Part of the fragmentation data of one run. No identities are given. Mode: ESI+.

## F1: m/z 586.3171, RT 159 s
Major (33-100%)	171.0551 / 270.1311 / 341.1718 / 416.2072
Moderate (8-33%)	86.0287 / 127.0603 / 129.0769 / 143.0574 / 143.0933 / 155.0589 / 171.0912 / 189.0672 / 242.1343 / 417.2105

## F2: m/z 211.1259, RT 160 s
Major (33-100%)	70.0316 / 114.0638 / 138.1030 / 154.0509 / 183.1287 / 211.1256
Moderate (8-33%)	86.0655 / 98.0304 / 153.0426 / 155.1319 / 166.1005 / 194.0984
Minor (0-8%)	72.0111 / 155.0552

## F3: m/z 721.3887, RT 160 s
Major (33-100%)	155.0589 / 454.2243 / 511.2480 / 721.3895
Moderate (8-33%)	70.0315 / 127.0607 / 171.0551 / 187.0880 / 245.0983 / 268.1160 / 325.1403 / 357.1686 / 455.2276 / 512.2499

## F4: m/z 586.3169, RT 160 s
Major (33-100%)	155.0586 / 171.0553
Moderate (8-33%)	70.0316 / 86.0290 / 86.0654 / 120.0536 / 127.0609 / 129.0767 / 143.0573 / 143.0939 / 189.0672 / 242.1339 / 270.1309 / 416.2063

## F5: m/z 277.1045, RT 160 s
Major (33-100%)	120.0540
Moderate (8-33%)	84.0129 / 103.0256 / 121.0571
Minor (0-8%)	70.0311 / 107.0208 / 110.0424 / 136.0518 / 166.0396 / 166.0652 / 186.0723

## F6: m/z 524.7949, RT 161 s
Major (33-100%)	127.0608 / 155.0587 / 171.0553 / 183.1290 / 211.1261 / 359.1826 / 413.2338
Moderate (8-33%)	70.0316 / 86.0656 / 129.0762 / 143.0931 / 169.1119 / 316.1759 / 414.2364

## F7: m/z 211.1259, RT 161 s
Major (33-100%)	70.0314 / 114.0640 / 138.1033 / 154.0509 / 183.1291 / 211.1260
Moderate (8-33%)	72.0115 / 98.0305 / 153.0426 / 155.1309 / 166.1011 / 167.0392 / 185.0510 / 194.0970

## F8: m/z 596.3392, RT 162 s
Major (33-100%)	127.0607 / 155.0587 / 272.1472 / 329.1713 / 596.3389
Moderate (8-33%)	70.0314 / 169.1122 / 171.0550 / 183.1292 / 197.1093 / 226.1382 / 254.1351 / 325.1763 / 521.3043

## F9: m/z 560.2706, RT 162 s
Major (33-100%)	169.0755 / 245.0981
Moderate (8-33%)	70.0313 / 120.0540 / 129.0770 / 141.0777 / 155.0588 / 171.0550 / 183.1294 / 217.1155 / 246.1018
Minor (0-8%)	86.0289 / 392.1732 / 560.2681

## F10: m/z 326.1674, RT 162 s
Major (33-100%)	120.0541 / 129.0765
Moderate (8-33%)	70.0314 / 103.0251 / 116.0433 / 121.0578 / 136.0505 / 183.1296 / 226.1378
Minor (0-8%)	84.0492 / 279.1210 / 292.1520 / 320.1506

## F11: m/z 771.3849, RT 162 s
Major (33-100%)	229.1386 / 399.2168 / 771.3886
Moderate (8-33%)	155.0587 / 171.0551 / 187.0877 / 244.1140 / 285.1442 / 286.1624 / 400.2202
Minor (0-8%)	70.0315 / 127.0609 / 159.0907 / 268.1157

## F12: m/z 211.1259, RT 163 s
Major (33-100%)	70.0314 / 98.0306 / 114.0639 / 138.1032 / 154.0506 / 183.1288 / 211.1262
Moderate (8-33%)	72.0112 / 86.0652 / 127.0608 / 153.0431 / 155.1316 / 166.1017 / 194.0990

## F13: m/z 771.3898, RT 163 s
Major (33-100%)	229.1384 / 399.2172
Moderate (8-33%)	115.0595 / 127.0607 / 129.0767 / 155.0582 / 171.0550 / 187.0882 / 189.0681 / 244.1136 / 285.1429 / 286.1624 / 400.2194 / 771.3896

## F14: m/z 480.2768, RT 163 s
Major (33-100%)	155.0587 / 183.1288 / 337.2138
Moderate (8-33%)	70.0315 / 86.0288 / 120.0542 / 127.0608 / 129.0768 / 171.0551 / 189.0670 / 211.1259 / 240.1554 / 252.1192 / 365.2090

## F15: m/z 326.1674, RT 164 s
Major (33-100%)	120.0541 / 129.0766
Moderate (8-33%)	70.0316 / 84.0493 / 103.0256 / 116.0430 / 121.0574 / 136.0509 / 226.1378 / 279.1207
Minor (0-8%)	183.1285 / 274.1426 / 292.1516 / 320.1490

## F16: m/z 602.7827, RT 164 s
Major (33-100%)	120.0542 / 132.0401 / 155.0588 / 171.0550 / 189.0674 / 284.1481 / 288.1430 / 355.1893 / 430.2240
Moderate (8-33%)	86.0291 / 143.0572 / 143.0935 / 359.1834 / 600.3335

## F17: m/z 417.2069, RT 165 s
Major (33-100%)	127.0608 / 155.0587 / 211.1264
Moderate (8-33%)	70.0317 / 116.0437 / 120.0541 / 128.0642 / 156.0612
Minor (0-8%)	86.0287 / 171.0549 / 183.1293 / 217.1161 / 263.1252 / 302.1395

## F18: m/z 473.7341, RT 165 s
Major (33-100%)	129.0765 / 171.0550 / 244.1502 / 284.1480 / 302.1592 / 398.1676
Moderate (8-33%)	84.0493 / 86.0290 / 120.0536 / 143.0578 / 143.0941 / 147.0890 / 155.0949 / 301.1753

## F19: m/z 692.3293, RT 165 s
Major (33-100%)	86.0287 / 120.0543 / 127.0607 / 129.0762 / 155.0586 / 171.0554 / 177.0814 / 189.0677 / 300.1071 / 476.2455 / 522.2169
Moderate (8-33%)	70.0315 / 143.0576 / 205.0783

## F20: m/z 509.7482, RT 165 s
Major (33-100%)	189.0671
Moderate (8-33%)	70.0316 / 86.0288 / 86.0654 / 115.0595 / 120.0540 / 127.0610 / 129.0766 / 132.0404 / 143.0934 / 155.0580 / 171.0555 / 183.1287 / 270.1322

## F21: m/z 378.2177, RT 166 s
Major (33-100%)	120.0538 / 155.0585 / 244.1507
Moderate (8-33%)	70.0318 / 121.0574 / 127.0609 / 129.0770 / 147.0896 / 183.1285 / 211.1258 / 226.1369 / 252.1186 / 337.2131 / 365.2086

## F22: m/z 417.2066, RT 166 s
Major (33-100%)	127.0608 / 155.0585
Moderate (8-33%)	70.0314 / 116.0434 / 120.0542 / 128.0640 / 156.0611 / 211.1265
Minor (0-8%)	171.0550 / 217.1170 / 263.1252 / 274.1411 / 302.1418

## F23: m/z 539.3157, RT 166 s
Major (33-100%)	127.0607 / 155.0585 / 215.1215
Moderate (8-33%)	70.0314 / 86.0289 / 86.0652 / 120.0540 / 129.0766 / 143.0570 / 171.0551 / 183.1286 / 272.1470 / 325.1760 / 539.3160

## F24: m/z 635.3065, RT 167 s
Major (33-100%)	120.0542 / 129.0762 / 155.0586 / 169.1126 / 171.0553 / 177.0818 / 183.1292 / 187.0509 / 189.0673 / 245.1484 / 277.1053 / 300.1069 / 334.1306 / 465.1930

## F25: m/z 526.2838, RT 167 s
Major (33-100%)	169.1120
Moderate (8-33%)	70.0317 / 86.0287 / 120.0539 / 127.0607 / 129.0764 / 155.0589 / 170.1149 / 171.0553 / 183.1292 / 197.1093 / 292.1169 / 310.1286 / 314.1962

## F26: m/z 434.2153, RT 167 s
Major (33-100%)	110.0432 / 129.0770 / 263.1247
Moderate (8-33%)	70.0312 / 84.0491 / 86.0651 / 120.0542 / 166.0383 / 171.0553 / 176.0978 / 226.1014 / 251.1345 / 264.1277 / 355.1534

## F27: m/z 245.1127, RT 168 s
Major (33-100%)	120.0540 / 154.0507
Moderate (8-33%)	70.0315 / 153.0432 / 172.0909 / 245.1128
Minor (0-8%)	98.0303 / 103.0251 / 125.0451 / 126.0524 / 131.0239 / 137.0466 / 155.0534 / 217.1158

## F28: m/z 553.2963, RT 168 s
Major (33-100%)	230.0970
Moderate (8-33%)	70.0316 / 86.0652 / 120.0543 / 129.0767 / 155.0585 / 171.0551 / 183.1292 / 213.0690 / 231.1005 / 244.1138
Minor (0-8%)	86.0288 / 133.0358 / 147.0525

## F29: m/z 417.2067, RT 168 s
Major (33-100%)	127.0606 / 155.0585
Moderate (8-33%)	70.0313 / 116.0431 / 120.0540 / 128.0640 / 156.0611
Minor (0-8%)	86.0651 / 110.0436 / 129.0765 / 199.1245 / 217.1162 / 263.1249 / 302.1369

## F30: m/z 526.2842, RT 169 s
Major (33-100%)	70.0314 / 86.0290 / 86.0657 / 115.0594 / 120.0542 / 127.0602 / 129.0766 / 143.0575 / 143.0934 / 155.0586 / 169.1122 / 171.0546 / 183.1286 / 189.0660

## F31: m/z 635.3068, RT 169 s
Major (33-100%)	86.0653 / 120.0541 / 127.0611 / 132.0405 / 155.0582 / 171.0548 / 177.0813 / 205.0790 / 245.1505 / 314.1596 / 476.2464
Moderate (8-33%)	129.0768 / 187.0520 / 273.1468

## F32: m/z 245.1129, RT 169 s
Major (33-100%)	120.0542 / 154.0506
Moderate (8-33%)	70.0316 / 103.0257 / 153.0430 / 172.0911 / 217.1158 / 245.1129
Minor (0-8%)	98.0304 / 111.9987 / 126.0525 / 137.0460 / 148.0522 / 155.0532

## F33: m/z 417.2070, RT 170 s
Major (33-100%)	120.0540 / 127.0607 / 155.0585
Moderate (8-33%)	70.0319 / 86.0285 / 86.0650 / 110.0431 / 116.0441 / 128.0639 / 129.0767 / 143.0934 / 153.0793 / 199.1253 / 201.0880

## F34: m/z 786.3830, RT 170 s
Major (33-100%)	127.0605 / 155.0591 / 171.0552 / 462.2303 / 786.3813
Moderate (8-33%)	70.0316 / 86.0289 / 189.0674 / 268.1156 / 444.2373 / 493.2371 / 555.3115 / 632.3057 / 729.3588

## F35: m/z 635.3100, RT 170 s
Major (33-100%)	70.0314 / 86.0653 / 120.0542 / 155.0590 / 171.0550 / 183.1292 / 211.1260 / 292.1172 / 293.1013 / 310.1278 / 339.1924 / 520.2730 / 633.3603
Moderate (8-33%)	189.0676

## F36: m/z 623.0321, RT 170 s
Major (33-100%)	477.9853 / 540.0039 / 558.0151 / 623.0316
Moderate (8-33%)	120.0540 / 155.0591 / 171.0555 / 189.0673 / 331.9425 / 393.9643 / 413.9707 / 415.9664 / 455.9827 / 475.9893

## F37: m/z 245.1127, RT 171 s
Major (33-100%)	120.0540 / 154.0504
Moderate (8-33%)	70.0316 / 103.0258 / 153.0431 / 172.0906
Minor (0-8%)	98.0303 / 111.9982 / 121.0567 / 126.0524 / 137.0458 / 148.0535 / 217.1165 / 245.1141

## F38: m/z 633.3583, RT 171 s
Major (33-100%)	70.0317 / 155.0588 / 171.0554 / 183.1293 / 189.0674 / 211.1261 / 292.1174 / 293.1022 / 310.1281 / 339.1931 / 520.2740 / 633.3604
Moderate (8-33%)	86.0654 / 129.0766

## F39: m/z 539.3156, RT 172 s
Major (33-100%)	70.0312 / 86.0652 / 127.0607 / 155.0587 / 169.1120 / 171.0556 / 183.1288 / 254.1357 / 272.1467 / 329.1712 / 539.3135
Moderate (8-33%)	129.0771 / 211.1265 / 226.1389

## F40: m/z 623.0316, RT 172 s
Major (33-100%)	477.9856 / 540.0040 / 558.0146 / 623.0320
Moderate (8-33%)	120.0541 / 155.0584 / 171.0553 / 331.9433 / 393.9633 / 413.9693 / 415.9670 / 455.9832 / 475.9899 / 541.0063

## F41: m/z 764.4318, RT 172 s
Major (33-100%)	764.4330
Moderate (8-33%)	127.0607 / 155.0589 / 171.0548 / 183.1291 / 215.1213 / 226.1021 / 272.1476 / 283.1270 / 465.2782 / 482.2930 / 493.2734 / 539.3160 / 550.2958

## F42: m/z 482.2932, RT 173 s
Major (33-100%)	127.0608 / 155.0589 / 183.1289 / 215.1214 / 272.1468 / 482.2929
Moderate (8-33%)	70.0316 / 120.0544 / 184.1320 / 211.1261 / 216.1250 / 268.1520 / 273.1505 / 395.2225

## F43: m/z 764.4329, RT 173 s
Major (33-100%)	764.4329
Moderate (8-33%)	127.0610 / 155.0584 / 171.0548 / 183.1289 / 215.1215 / 226.1017 / 272.1473 / 283.1278 / 465.2782 / 482.2934 / 493.2730 / 539.3167 / 550.2960

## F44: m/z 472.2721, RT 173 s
Major (33-100%)	86.0288 / 143.0577 / 171.0553 / 302.1592
Moderate (8-33%)	70.0313 / 86.0656 / 120.0543 / 129.0773 / 143.0939 / 147.0526 / 155.0580 / 183.1290 / 189.1032 / 303.1618

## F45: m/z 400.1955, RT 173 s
Major (33-100%)	70.0313 / 110.0436 / 179.0971 / 251.1354 / 263.1252
Moderate (8-33%)	120.0539 / 155.0579 / 162.0695 / 166.0401 / 197.1090 / 207.0948 / 264.1279 / 292.1890 / 311.0741

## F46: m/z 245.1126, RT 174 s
Major (33-100%)	120.0541 / 154.0507
Moderate (8-33%)	70.0316 / 98.0306 / 103.0255 / 153.0432 / 172.0909 / 245.1130
Minor (0-8%)	111.9992 / 121.0571 / 126.0528 / 137.0461 / 155.0546 / 217.1160

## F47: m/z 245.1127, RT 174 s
Major (33-100%)	120.0540 / 154.0506
Moderate (8-33%)	70.0314 / 98.0307 / 103.0254 / 153.0426 / 172.0906 / 245.1129
Minor (0-8%)	111.9994 / 121.0575 / 126.0529 / 137.0460 / 155.0540 / 217.1157

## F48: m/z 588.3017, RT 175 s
Major (33-100%)	166.0643 / 169.1120 / 197.1096 / 263.1248 / 326.1606
Moderate (8-33%)	70.0314 / 120.0542 / 170.1152 / 171.0554 / 181.0770 / 198.1126 / 209.0738 / 264.1280 / 327.1640

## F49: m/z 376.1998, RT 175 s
Major (33-100%)	116.0435 / 168.0435 / 198.0937 / 201.0688 / 208.0789 / 226.0908 / 280.1516
Moderate (8-33%)	86.0656 / 120.0542 / 129.0775 / 133.0710 / 167.0601 / 243.0828 / 263.1236

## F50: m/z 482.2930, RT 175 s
Major (33-100%)	70.0316 / 86.0286 / 86.0660 / 110.0435 / 115.0586 / 120.0545 / 127.0604 / 129.0769 / 143.0570 / 143.0949 / 155.0586 / 171.0542 / 183.1291 / 215.1211

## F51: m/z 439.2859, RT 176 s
Major (33-100%)	229.1383 / 326.1970
Moderate (8-33%)	70.0315 / 86.0654 / 98.0307 / 120.0540 / 126.0291 / 183.1290 / 211.1261 / 230.1407 / 327.1999
Minor (0-8%)	84.0491 / 129.0766 / 195.0932

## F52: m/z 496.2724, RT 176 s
Major (33-100%)	70.0316 / 86.0649 / 110.0431 / 120.0539 / 127.0604 / 143.0944 / 155.0587 / 167.1322 / 171.0551 / 183.1289 / 195.1297 / 215.1220 / 266.1009 / 351.1933

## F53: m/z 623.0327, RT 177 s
Major (33-100%)	477.9852 / 540.0038 / 623.0318
Moderate (8-33%)	171.0553 / 197.1099 / 331.9431 / 351.9499 / 393.9631 / 413.9712 / 415.9656 / 455.9824 / 475.9897 / 541.0054 / 558.0142

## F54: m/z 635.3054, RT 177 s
Major (33-100%)	120.0538 / 129.0766 / 143.0575 / 155.0591 / 171.0556 / 189.0679
Moderate (8-33%)	70.0318 / 86.0284 / 86.0658 / 115.0588 / 127.0608 / 132.0398 / 143.0943 / 183.1289

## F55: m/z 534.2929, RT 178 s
Major (33-100%)	171.0550 / 302.1591
Moderate (8-33%)	86.0287 / 86.0652 / 120.0546 / 127.0606 / 132.0399 / 143.0572 / 143.0937 / 155.0588 / 189.1051 / 303.1620
Minor (0-8%)	70.0318 / 129.0766

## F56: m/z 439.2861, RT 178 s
Major (33-100%)	183.1287 / 211.1264 / 229.1380 / 326.1961
Moderate (8-33%)	70.0313 / 84.0490 / 86.0653 / 98.0312 / 110.0436 / 120.0543 / 129.0761 / 230.1404 / 327.1993
Minor (0-8%)	116.0430

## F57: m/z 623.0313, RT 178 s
Major (33-100%)	477.9858 / 540.0038 / 623.0310
Moderate (8-33%)	171.0549 / 302.1579 / 331.9439 / 393.9634 / 413.9712 / 415.9656 / 455.9828 / 475.9899 / 541.0050 / 558.0139
Minor (0-8%)	289.9310

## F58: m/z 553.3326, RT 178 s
Major (33-100%)	229.1383 / 326.1967
Moderate (8-33%)	70.0315 / 86.0648 / 110.0438 / 120.0542 / 200.1210 / 230.1424 / 327.1991
Minor (0-8%)	86.0287 / 129.0764 / 155.0586 / 171.0545 / 228.1182

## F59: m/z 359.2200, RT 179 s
Major (33-100%)	86.0651 / 143.0939
Moderate (8-33%)	70.0314 / 120.0537 / 129.0768 / 144.0979 / 171.0925 / 189.1054 / 229.1383
Minor (0-8%)	87.0687 / 102.0275 / 110.0427 / 183.1288 / 185.0528

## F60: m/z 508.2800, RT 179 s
Major (33-100%)	120.0542 / 136.0511 / 155.0587 / 183.1298 / 217.1160 / 233.1127 / 244.1500 / 245.1125 / 261.1090 / 302.1590 / 337.2134 / 365.2094
Moderate (8-33%)	171.0552 / 252.1200

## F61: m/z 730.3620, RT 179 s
Major (33-100%)	244.1501 / 730.3612
Moderate (8-33%)	70.0316 / 129.0764 / 147.0895 / 171.0550 / 217.1161 / 226.1385 / 245.1535 / 340.1233 / 488.2829
Minor (0-8%)	120.0544 / 127.0606 / 155.0585

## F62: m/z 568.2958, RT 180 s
Major (33-100%)	169.1123
Moderate (8-33%)	70.0316 / 86.0653 / 120.0539 / 129.0765 / 170.1157 / 171.0554 / 197.1093 / 241.0668 / 302.1588 / 328.2128 / 338.1252 / 409.2010
Minor (0-8%)	155.0587

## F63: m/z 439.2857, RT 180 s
Major (33-100%)	183.1291 / 229.1381
Moderate (8-33%)	70.0316 / 184.1325 / 211.1261 / 230.1414
Minor (0-8%)	86.0657 / 116.0431 / 120.0541 / 136.0510 / 165.0328 / 212.1297 / 326.1962

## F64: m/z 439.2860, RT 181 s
Major (33-100%)	183.1291 / 229.1382
Moderate (8-33%)	70.0315 / 86.0652 / 116.0437 / 184.1323 / 211.1263 / 230.1411
Minor (0-8%)	120.0540 / 212.1293 / 324.2168 / 326.1971

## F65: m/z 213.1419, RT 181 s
Major (33-100%)	140.1188
Moderate (8-33%)	70.0317 / 72.0473 / 84.0500 / 86.0656 / 98.0675 / 113.0071 / 114.0646 / 138.1033 / 154.0506 / 168.1163 / 185.1448 / 211.1257
Minor (0-8%)	100.0456

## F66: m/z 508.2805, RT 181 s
Major (33-100%)	136.0504 / 183.1293 / 217.1161 / 229.1380 / 244.1505 / 337.2141
Moderate (8-33%)	70.0314 / 120.0540 / 155.0590 / 158.0953 / 230.1409 / 233.1129 / 302.1588 / 365.2104

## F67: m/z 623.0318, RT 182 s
Major (33-100%)	110.0433 / 362.1735 / 477.9865 / 540.0037 / 623.0316
Moderate (8-33%)	263.1254 / 331.9440 / 334.1775 / 393.9639 / 413.9698 / 415.9667 / 455.9827 / 475.9884 / 558.0156

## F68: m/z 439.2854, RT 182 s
Major (33-100%)	70.0316 / 116.0437 / 183.1290 / 211.1261 / 229.1383
Moderate (8-33%)	86.0655 / 120.0534 / 183.0929 / 184.1323 / 212.1284 / 230.1419 / 326.1967
Minor (0-8%)	136.0521 / 197.1087

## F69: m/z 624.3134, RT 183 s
Major (33-100%)	622.0292
Moderate (8-33%)	540.0045
Minor (0-8%)	477.9849 / 558.0156

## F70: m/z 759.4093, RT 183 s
Major (33-100%)	302.1600
Moderate (8-33%)	171.0551 / 189.0676 / 284.1471 / 286.1286 / 301.1747 / 303.1618 / 343.1533 / 357.1699 / 428.2440 / 456.2414 / 756.4020 / 757.4088 / 759.4095

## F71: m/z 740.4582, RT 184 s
Major (33-100%)	197.1093 / 199.0887 / 312.1810 / 330.1920 / 411.2537 / 431.2444 / 740.4581
Moderate (8-33%)	70.0315 / 169.1126 / 183.1290 / 211.1263 / 233.1333 / 294.1697 / 412.2556

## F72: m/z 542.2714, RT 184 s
Major (33-100%)	169.1117 / 187.0874 / 263.1246 / 302.1593
Moderate (8-33%)	70.0315 / 84.0492 / 110.0433 / 120.0542 / 129.0773 / 136.0507 / 171.0551 / 197.1091 / 226.1388 / 264.1280

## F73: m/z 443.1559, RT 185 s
Major (33-100%)	261.1123 / 345.1752
Moderate (8-33%)	120.0535 / 132.0212 / 142.0620 / 159.0360 / 183.1290 / 184.0768 / 243.1003 / 262.1148 / 346.1779
Minor (0-8%)	86.0647 / 175.0324 / 347.1723

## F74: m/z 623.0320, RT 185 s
Major (33-100%)	477.9861 / 540.0042 / 623.0321
Moderate (8-33%)	331.9437 / 351.9516 / 393.9637 / 413.9714 / 415.9667 / 455.9821 / 475.9898 / 541.0079 / 558.0159
Minor (0-8%)	289.9312 / 457.9782

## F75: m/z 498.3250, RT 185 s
Major (33-100%)	120.0548 / 127.0611 / 155.0591
Moderate (8-33%)	70.0315 / 86.0650 / 110.0435 / 129.0762 / 136.0503 / 171.0573 / 183.1297 / 197.1075 / 211.1257 / 240.1549 / 268.1512

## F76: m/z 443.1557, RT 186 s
Major (33-100%)	159.0365 / 261.1121 / 345.1746
Moderate (8-33%)	85.0335 / 120.0537 / 129.0764 / 132.0225 / 142.0622 / 175.0322 / 183.1288 / 184.0770 / 243.0997 / 262.1148 / 346.1780

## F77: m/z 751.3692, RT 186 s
Major (33-100%)	197.1094 / 233.1116 / 261.1091 / 263.1245 / 326.1606 / 360.1839 / 489.2296 / 490.2337 / 751.3686
Moderate (8-33%)	136.0502 / 166.0641 / 169.1121 / 171.0551 / 461.2343

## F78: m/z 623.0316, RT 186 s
Major (33-100%)	477.9854 / 540.0037 / 623.0312
Moderate (8-33%)	331.9439 / 351.9495 / 393.9637 / 413.9708 / 415.9664 / 455.9825 / 475.9895 / 541.0065 / 558.0146
Minor (0-8%)	289.9306 / 457.9784

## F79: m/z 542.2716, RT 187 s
Major (33-100%)	70.0316 / 86.0657 / 120.0544 / 136.0503 / 169.1122 / 197.1087 / 215.1203 / 263.1245
Moderate (8-33%)	116.0437 / 129.0760 / 171.0557 / 226.1389 / 264.1288 / 302.1606

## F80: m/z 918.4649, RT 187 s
Major (33-100%)	120.0540 / 155.0590 / 171.0540 / 189.0680 / 300.1076 / 447.1817 / 504.2059 / 589.2981 / 617.2930 / 618.2950 / 729.3940 / 748.3537 / 787.3987 / 918.4651

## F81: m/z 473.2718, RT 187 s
Major (33-100%)	70.0315 / 120.0541 / 217.1162 / 245.1130 / 279.1572 / 376.2147 / 473.2708
Moderate (8-33%)	98.0309 / 126.0287 / 218.1193 / 229.1373 / 263.1245 / 360.1827 / 377.2180

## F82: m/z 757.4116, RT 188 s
Major (33-100%)	302.1593
Moderate (8-33%)	171.0547 / 187.0518 / 255.1204 / 286.1265 / 303.1628 / 343.1523 / 357.1680 / 428.2440 / 438.2289 / 456.2401 / 757.4104
Minor (0-8%)	344.1711 / 410.2344

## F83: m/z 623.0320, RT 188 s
Major (33-100%)	477.9852 / 540.0040 / 623.0319
Moderate (8-33%)	331.9440 / 393.9638 / 413.9702 / 415.9667 / 455.9820 / 475.9896 / 541.0036 / 558.0154
Minor (0-8%)	120.0541 / 289.9309 / 351.9502

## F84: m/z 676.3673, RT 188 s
Major (33-100%)	86.0650 / 120.0541 / 171.0557 / 177.0818 / 189.0675 / 273.1455 / 318.1334 / 375.1935 / 506.2573
Moderate (8-33%)	70.0317 / 129.0763 / 205.0789 / 347.1984 / 460.2857

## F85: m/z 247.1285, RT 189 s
Major (33-100%)	120.0541 / 174.1069
Moderate (8-33%)	91.0237 / 103.0252 / 113.0069
Minor (0-8%)	72.0480 / 85.0075 / 105.0405 / 117.0425 / 121.0573 / 129.0438 / 156.0667 / 157.0772 / 175.1081

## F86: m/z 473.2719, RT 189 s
Major (33-100%)	70.0315 / 120.0540 / 217.1159 / 245.1129 / 263.1243 / 279.1571 / 376.2163 / 473.2705
Moderate (8-33%)	86.0647 / 129.0764 / 183.1293 / 195.0927 / 218.1190 / 229.1368

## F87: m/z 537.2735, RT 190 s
Major (33-100%)	263.1248
Moderate (8-33%)	70.0317 / 84.0497 / 120.0540 / 129.0764 / 136.0512 / 169.1122 / 197.1090 / 217.1161 / 226.1377 / 240.1184 / 245.1136 / 264.1279 / 389.1773

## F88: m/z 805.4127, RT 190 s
Major (33-100%)	635.3037 / 636.3071
Moderate (8-33%)	263.1255 / 300.1068 / 447.1812 / 617.2924 / 805.4117
Minor (0-8%)	120.0550 / 171.0549 / 301.1101 / 419.1876 / 504.2073 / 589.2988 / 637.3077

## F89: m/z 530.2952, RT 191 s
Major (33-100%)	127.0609 / 155.0588 / 229.1383
Moderate (8-33%)	70.0316 / 120.0540 / 230.1412
Minor (0-8%)	156.0614 / 183.1293 / 217.1163 / 274.1421 / 284.1264 / 302.1380 / 376.2157

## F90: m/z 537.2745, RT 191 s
Major (33-100%)	129.0767 / 263.1250
Moderate (8-33%)	70.0313 / 84.0492 / 120.0537 / 136.0510 / 169.1122 / 183.1284 / 197.1100 / 211.1261 / 215.1216 / 226.1386 / 229.1375 / 264.1278

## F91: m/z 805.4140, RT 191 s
Major (33-100%)	300.1072 / 635.3040 / 636.3054
Moderate (8-33%)	120.0543 / 171.0553 / 263.1250 / 272.1107 / 301.1103 / 419.1875 / 447.1815 / 504.2078 / 617.2932 / 805.4135
Minor (0-8%)	336.1815

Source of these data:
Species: Bacillus sp.
Acquired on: impact HD
Study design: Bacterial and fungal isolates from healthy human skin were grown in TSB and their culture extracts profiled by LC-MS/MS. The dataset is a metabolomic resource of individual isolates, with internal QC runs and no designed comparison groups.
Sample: material: culture extract of skin isolate; setting: human skin isolate; extract: SPE HLB, 100% MeOH elution; medium: TSB
Study: Human Skin Microbiome Isolates
Accession: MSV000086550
